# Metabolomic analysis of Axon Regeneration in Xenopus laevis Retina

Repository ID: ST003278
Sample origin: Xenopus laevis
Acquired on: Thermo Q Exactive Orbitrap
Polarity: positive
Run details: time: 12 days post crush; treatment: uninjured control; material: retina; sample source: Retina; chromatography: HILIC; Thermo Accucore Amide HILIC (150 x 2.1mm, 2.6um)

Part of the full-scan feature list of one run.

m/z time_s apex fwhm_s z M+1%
97.0765 98 2.4e5 4 - -
301.0748 98 2.4e5 7 - -
193.1810 98 2.3e5 4 - -
158.1538 98 2.3e5 4 - -
509.2863 98 2.2e5 4 - -
543.2473 98 2.2e5 4 - -
719.3519 98 2.2e5 4 - -
90.0918 98 2.2e5 4 - -
685.3907 98 2.1e5 4 - -
312.3618 98 2.1e5 4 1 28
571.2994 98 2.0e5 4 1 36
302.2835 98 2.0e5 4 - -
144.1382 98 1.9e5 4 - -
462.2969 98 1.9e5 4 - -
374.3408 98 1.9e5 4 1 30
497.2346 98 1.9e5 4 - -
97.0401 98 1.8e5 5 - -
202.1798 98 1.8e5 4 - -
615.3256 98 1.8e5 4 - -
254.2836 98 1.8e5 6 - -
150.1276 98 1.8e5 4 - -
255.1560 98 1.8e5 4 - -
174.1486 98 1.7e5 4 - -
82.0531 98 1.7e5 4 - -
581.3646 98 1.7e5 4 1 35
195.1489 98 1.7e5 4 - -
340.3201 98 1.7e5 4 - -
188.1643 98 1.7e5 3 - -
155.1541 98 1.7e5 4 - -
309.2266 98 1.7e5 5 - -
228.2318 98 1.6e5 4 - -
174.1850 98 1.6e5 4 - -
625.3908 98 1.6e5 4 1 17
283.1747 98 1.6e5 4 - -
350.1661 98 1.6e5 4 - -
479.0943 98 1.6e5 4 - -
405.2599 98 1.5e5 4 - -
146.0184 98 1.5e5 4 - -
172.1693 98 1.5e5 4 - -
280.2995 98 1.5e5 4 - -
729.4167 98 1.4e5 4 - -
101.1077 98 1.4e5 5 - -
121.9744 98 1.4e5 4 - -
511.0842 98 1.4e5 4 - -
659.3515 98 1.4e5 4 - -
272.2942 98 1.4e5 4 - -
425.2861 98 1.3e5 5 - -
278.0668 98 1.3e5 5 - -
79.9902 99 5.8e5 4 - -
87.0921 99 4.5e5 4 - -
115.1230 99 1.8e5 4 - -
233.2010 107 1.5e6 4 1 15
277.1137 107 1.5e6 4 1 19
261.1305 107 1.4e6 4 - -
300.2012 107 1.4e6 4 1 10
344.2273 107 1.3e6 4 1 16
305.1565 107 1.3e6 4 1 14
337.1459 107 1.2e6 4 1 20
388.2533 107 1.2e6 4 1 14
118.1228 107 1.2e6 4 - -
167.1542 107 1.2e6 4 1 9
346.3099 107 1.0e6 4 1 23
118.0864 107 9.9e5 4 - -
141.1385 107 9.9e5 4 1 6
155.1444 107 9.9e5 4 - -
144.9821 107 9.0e5 4 - -
228.2683 107 9.0e5 4 1 14
139.1229 107 8.8e5 4 1 7
240.1802 107 8.8e5 4 1 11
576.4095 107 8.7e5 4 1 27
147.1208 107 8.6e5 4 - -
566.3444 107 8.5e5 4 1 28
203.1753 107 8.2e5 4 1 11
532.3833 107 7.9e5 4 - -
432.2795 107 7.5e5 4 1 18
196.2058 107 7.5e5 4 1 11
610.3705 107 7.4e5 4 - -
331.2086 107 7.3e5 4 1 15
130.1590 107 7.0e5 4 - -
215.1252 107 7.0e5 4 - -
318.2787 107 7.0e5 4 1 23
349.1827 107 6.8e5 4 1 15
620.4358 107 6.6e5 4 1 32
182.1902 107 6.5e5 4 1 13
212.1490 107 6.4e5 4 - -
522.3184 107 6.3e5 4 - -
81.0453 107 6.3e5 7 - -
251.1850 107 6.2e5 4 1 12
313.1980 107 6.2e5 4 1 14
488.3573 107 6.1e5 4 1 38
132.0032 107 6.1e5 4 - -
326.3776 107 6.1e5 4 1 19
195.1226 107 6.1e5 4 - -
116.1072 107 6.0e5 4 - -
119.1181 107 6.0e5 4 - -
371.0917 107 5.6e5 4 1 25
654.3966 107 5.6e5 4 1 36
328.2324 107 5.6e5 4 - -
160.1331 107 5.5e5 4 - -
173.0783 107 5.1e5 4 - -
314.3048 107 5.1e5 4 1 19
313.3207 107 5.0e5 4 - -
476.3057 107 4.9e5 4 - -
365.1567 107 4.9e5 4 1 17
393.2087 107 4.8e5 4 1 16
308.2426 107 4.7e5 4 1 19
127.1230 107 4.7e5 4 - -
342.3362 107 4.6e5 4 1 17
270.2788 107 4.5e5 4 1 14
296.2943 107 4.5e5 4 1 23
444.3312 107 4.5e5 4 1 26
312.2892 107 4.4e5 4 1 21
296.2427 107 4.3e5 4 1 20
208.1178 107 4.3e5 4 - -
90.9771 107 4.2e5 4 - -
285.2898 107 4.1e5 4 - -
409.1828 107 4.1e5 4 - -
233.0783 107 4.0e5 4 - -
146.9802 107 4.0e5 4 - -
146.0187 107 4.0e5 4 - -
478.2922 107 3.9e5 4 1 31
698.4229 107 3.8e5 4 1 41
368.4245 107 3.7e5 4 1 27
493.3126 107 3.7e5 4 1 24
111.0919 107 3.7e5 4 - -
242.2839 107 3.7e5 4 1 22
348.3255 107 3.7e5 4 1 26
114.1279 107 3.6e5 4 - -
301.0748 107 3.5e5 5 - -
366.2915 107 3.5e5 4 1 32
321.1305 107 3.3e5 4 - -
255.1564 107 3.3e5 4 - -
387.0865 107 3.3e5 4 1 19
258.2788 107 3.3e5 4 - -
277.1047 107 3.2e5 4 - -
587.2739 107 3.2e5 4 1 37
271.2741 107 3.1e5 4 - -
631.3002 107 3.1e5 4 1 35
129.1386 107 3.1e5 4 - -
553.3130 107 3.1e5 4 1 26
597.3390 107 3.1e5 4 1 25
527.2737 107 3.0e5 4 1 25
268.2114 107 2.9e5 4 - -
302.2839 107 2.9e5 4 - -
708.4880 107 2.9e5 4 1 41
338.2602 107 2.9e5 4 - -
453.2088 107 2.9e5 4 - -
405.0527 107 2.9e5 4 - -
495.0898 107 2.8e5 4 1 29
250.2010 107 2.8e5 6 - -
121.9745 107 2.8e5 4 - -
193.1812 107 2.8e5 5 - -
336.2738 107 2.8e5 4 - -
239.1486 107 2.7e5 4 - -
270.3150 107 2.7e5 4 1 20
472.3624 107 2.6e5 4 - -
158.1539 107 2.6e5 4 - -
520.3318 107 2.6e5 4 1 30
330.3149 107 2.6e5 4 - -
91.0546 107 2.6e5 4 - -
437.2349 107 2.5e5 4 1 21
104.9926 107 2.5e5 4 - -
612.3673 107 2.5e5 4 1 34
148.0967 107 2.5e5 4 - -
172.9796 107 2.5e5 4 - -
277.0774 107 2.5e5 4 - -
641.3653 107 2.4e5 4 - -
675.3263 107 2.4e5 4 1 30
483.2476 107 2.3e5 4 1 27
285.3277 107 2.3e5 4 1 30
449.2865 107 2.3e5 4 - -
537.3390 107 2.3e5 4 1 32
172.1694 107 2.3e5 4 - -
312.3620 107 2.2e5 4 - -
374.3410 107 2.2e5 4 - -
506.3236 107 2.2e5 4 1 34
509.2870 107 2.2e5 4 - -
222.1697 107 2.1e5 6 - -
240.9668 107 2.1e5 4 - -
400.3051 107 2.1e5 4 - -
195.1491 107 2.1e5 4 - -
188.1644 107 2.1e5 5 - -
206.1022 107 2.1e5 4 - -
153.1385 107 2.1e5 4 - -
202.1800 107 2.0e5 4 - -
144.1382 107 2.0e5 4 - -
174.1488 107 2.0e5 5 - -
719.3526 107 2.0e5 4 - -
543.2477 107 1.9e5 4 1 28
150.1276 107 1.9e5 4 - -
155.1541 107 1.9e5 4 - -
326.2530 107 1.8e5 4 - -
280.2996 107 1.8e5 5 - -
340.3206 107 1.8e5 5 - -
350.1662 107 1.8e5 4 - -
428.3363 107 1.7e5 4 - -
254.2839 107 1.7e5 4 - -
516.3885 107 1.7e5 4 - -
685.3915 107 1.7e5 4 - -
122.0966 107 1.7e5 4 - -
